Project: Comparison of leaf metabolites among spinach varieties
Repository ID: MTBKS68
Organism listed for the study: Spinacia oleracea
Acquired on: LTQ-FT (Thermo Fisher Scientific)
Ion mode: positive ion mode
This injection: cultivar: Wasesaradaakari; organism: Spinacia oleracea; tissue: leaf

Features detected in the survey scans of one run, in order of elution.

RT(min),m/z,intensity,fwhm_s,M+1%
0.26,376.038,3.8e5,7,12
0.34,380.032,1.3e5,7,-
0.60,235.180,3.5e5,17,-
0.60,380.032,1.7e5,27,-
0.60,379.039,8.4e4,41,-
0.60,376.043,6.0e4,12,-
0.60,540.617,5.0e4,10,73
0.80,236.184,6.3e4,22,-
0.89,380.032,1.7e5,39,-
0.89,377.042,9.7e4,66,-
1.11,376.039,2.8e5,19,-
1.16,235.180,3.1e5,20,20
1.67,236.184,5.4e4,32,-
1.98,376.038,6.5e5,207,15
1.98,235.180,3.4e5,39,18
1.98,380.032,1.7e5,23,18
2.15,236.184,6.4e4,37,-
2.37,235.181,2.6e5,9,-
2.43,377.042,9.3e4,117,-
2.43,376.044,5.5e4,8,-
2.68,810.399,5.2e4,16,-
2.76,609.292,5.6e4,12,-
2.76,236.184,5.4e4,23,-
2.79,379.039,8.5e4,15,-
2.82,235.180,3.9e5,58,16
2.82,380.032,1.7e5,48,-
2.82,378.041,5.1e4,7,-
3.27,236.184,6.0e4,27,-
3.30,380.032,1.4e5,12,-
3.36,236.184,5.8e4,8,-
3.50,380.033,1.5e5,9,-
3.63,810.399,5.0e4,15,-
3.72,378.035,5.6e5,45,-
3.72,380.032,1.5e5,13,-
3.72,236.184,6.3e4,30,-
3.86,380.032,1.6e5,15,-
4.20,810.398,5.8e4,30,-
4.23,380.032,1.6e5,18,-
4.36,235.180,3.3e5,24,17
4.42,378.035,6.0e5,42,13
4.42,377.042,1.0e5,33,-
4.42,609.291,8.1e4,23,-
4.45,236.184,6.5e4,20,-
4.75,380.032,1.6e5,28,-
4.75,376.042,5.9e4,15,-
4.89,236.184,6.0e4,15,-
4.97,376.043,5.1e4,10,-
5.03,236.184,5.5e4,15,-
5.22,235.181,2.9e5,8,-
5.22,379.038,6.8e4,15,-
5.34,235.181,3.0e5,8,18
5.37,376.042,5.2e4,13,13
5.42,810.399,7.0e4,27,-
5.48,236.184,5.8e4,27,-
5.56,379.039,7.3e4,32,-
5.79,380.032,1.5e5,52,-
5.93,235.180,3.4e5,36,19
5.93,379.039,7.9e4,10,6
5.93,376.042,5.6e4,9,-
6.10,236.184,5.6e4,8,-
6.24,235.165,2.3e6,8,-
6.24,118.086,1.4e5,6,-
6.24,1495.697,9.9e4,12,-
6.38,723.194,2.0e5,8,-
6.38,378.035,6.0e4,12,-
6.42,325.112,4.6e5,8,-
6.42,343.123,8.4e4,16,-
6.46,667.228,5.1e4,12,-
6.49,458.186,3.7e5,8,-
6.49,649.217,1.3e5,10,30
6.49,487.165,7.5e4,12,-
6.49,458.182,4.9e4,10,-
6.52,326.116,5.7e4,12,-
6.55,504.192,6.4e4,12,-
6.55,705.184,5.1e4,16,-
6.58,685.239,2.1e5,21,20
6.58,702.265,1.9e5,17,23
6.58,1027.354,6.3e4,16,46
6.62,723.195,2.2e5,19,29
6.62,1065.311,7.4e4,21,34
6.62,1044.382,6.7e4,16,36
6.62,287.123,5.6e4,7,-
6.62,235.180,5.2e4,14,-
6.62,382.082,4.7e4,14,-
6.65,376.038,1.3e5,16,-
6.70,543.132,2.7e5,10,21
6.70,287.124,1.7e5,8,-
6.70,522.202,1.6e5,10,17
6.70,629.239,9.9e4,8,-
6.72,381.079,4.1e5,33,13
6.72,360.150,3.0e5,23,-
6.72,378.035,1.2e5,30,-
6.75,263.016,1.1e5,10,-
6.78,263.016,1.2e5,11,-
6.81,810.414,6.6e4,16,-
6.84,235.180,6.6e4,17,20
6.87,534.145,3.4e5,6,-
6.91,308.091,3.3e6,5,2
6.91,664.115,3.0e5,7,-
6.91,613.158,2.6e5,5,-
6.91,159.112,1.8e5,5,-
6.94,308.089,4.6e5,7,13
6.94,650.206,1.4e5,9,-
6.96,727.181,3.5e5,6,31
7.05,251.069,5.8e4,8,-
7.22,381.079,1.0e5,27,-
7.22,360.149,8.9e4,16,18
7.25,235.180,6.4e4,16,-
7.31,360.149,9.7e4,6,-
7.35,378.035,1.1e5,23,-
7.35,210.060,5.1e4,8,-
7.43,360.150,9.7e4,14,-
7.46,235.181,5.1e4,17,-
7.49,230.990,2.1e5,33,7
7.49,210.061,1.2e5,8,-
7.49,402.087,5.6e4,10,-
7.59,210.061,1.7e5,17,-
7.59,423.017,1.2e5,26,9
7.59,402.087,8.4e4,8,-
7.71,402.087,5.0e4,13,-
7.76,376.038,2.0e5,186,-
7.89,378.035,1.5e5,32,-
8.10,360.150,5.6e4,28,-
8.26,378.035,1.5e5,47,-
9.97,308.091,1.6e6,5,-
9.97,308.089,2.7e5,5,-
9.97,664.115,1.8e5,5,-
9.97,534.145,5.8e4,7,-
9.97,310.087,5.5e4,5,-
10.00,500.118,1.1e5,5,-
10.05,210.061,1.8e5,8,-
10.05,500.048,8.0e4,6,-
10.05,230.990,6.0e4,8,-
10.93,307.083,1.2e5,14,-
10.93,613.158,5.7e4,14,19
11.63,378.035,1.5e5,181,14
11.67,235.180,8.8e4,262,21
11.90,173.128,2.0e5,10,10
12.09,378.035,1.5e5,23,-
12.09,223.108,1.1e5,6,-
12.12,182.081,9.0e4,10,-
12.31,173.128,3.7e5,11,11
12.31,173.129,4.7e4,13,-
12.34,132.102,5.1e4,10,-
12.53,378.035,1.3e5,27,-
12.83,727.182,2.5e5,9,28
12.83,378.035,1.3e5,19,-
13.03,199.191,1.2e5,8,-
13.47,209.128,8.1e4,6,-
13.47,168.102,6.5e4,10,-
13.80,378.035,1.7e5,85,10
13.80,235.180,9.6e4,90,21
14.54,207.113,3.5e5,10,14
14.54,166.086,2.4e5,10,9
14.54,207.111,7.6e4,16,-
14.66,651.451,4.7e4,8,-
14.66,651.251,4.7e4,12,-
14.83,378.035,1.6e5,23,-
15.22,378.035,1.6e5,14,-
15.74,376.038,2.2e5,213,16
15.89,903.230,2.0e5,14,46
15.89,645.249,6.5e4,13,29
15.89,811.417,5.7e4,679,-
16.05,378.035,1.7e5,69,-
16.58,376.038,2.5e5,50,12
16.69,965.276,6.6e4,8,-
16.86,205.097,8.9e4,7,-
16.86,307.806,7.0e4,5,-
16.95,205.097,4.1e5,10,11
16.95,593.197,9.8e4,12,30
17.00,246.123,1.8e5,10,-
17.09,633.515,2.2e5,7,-
17.09,633.715,1.7e5,7,-
17.09,633.314,1.2e5,7,-
17.09,633.916,9.3e4,10,-
17.09,634.116,5.6e4,7,-
17.12,376.038,2.3e5,42,-
17.18,380.032,6.0e4,169,20
17.31,1095.675,5.3e4,6,-
17.37,657.165,1.1e5,9,33
17.37,235.181,9.4e4,17,-
17.56,645.249,5.7e4,10,-
17.56,833.234,5.7e4,8,-
17.96,340.828,3.3e5,7,95
17.98,331.485,3.8e5,8,49
17.98,496.724,1.6e5,8,58
18.01,510.739,2.3e5,6,52
18.01,341.160,5.6e4,6,50
18.10,344.134,4.8e4,10,-
18.13,786.542,5.6e4,7,132
18.17,1048.387,1.5e6,7,150
18.17,235.180,1.6e5,25,17
18.17,1157.088,1.4e5,7,172
18.17,1049.420,9.2e4,6,-
18.17,1048.608,7.4e4,7,101
18.17,796.279,7.2e4,7,71
18.17,637.424,7.0e4,7,-
18.17,786.792,6.9e4,9,63
18.17,637.224,6.5e4,7,-
18.17,796.028,5.2e4,9,108
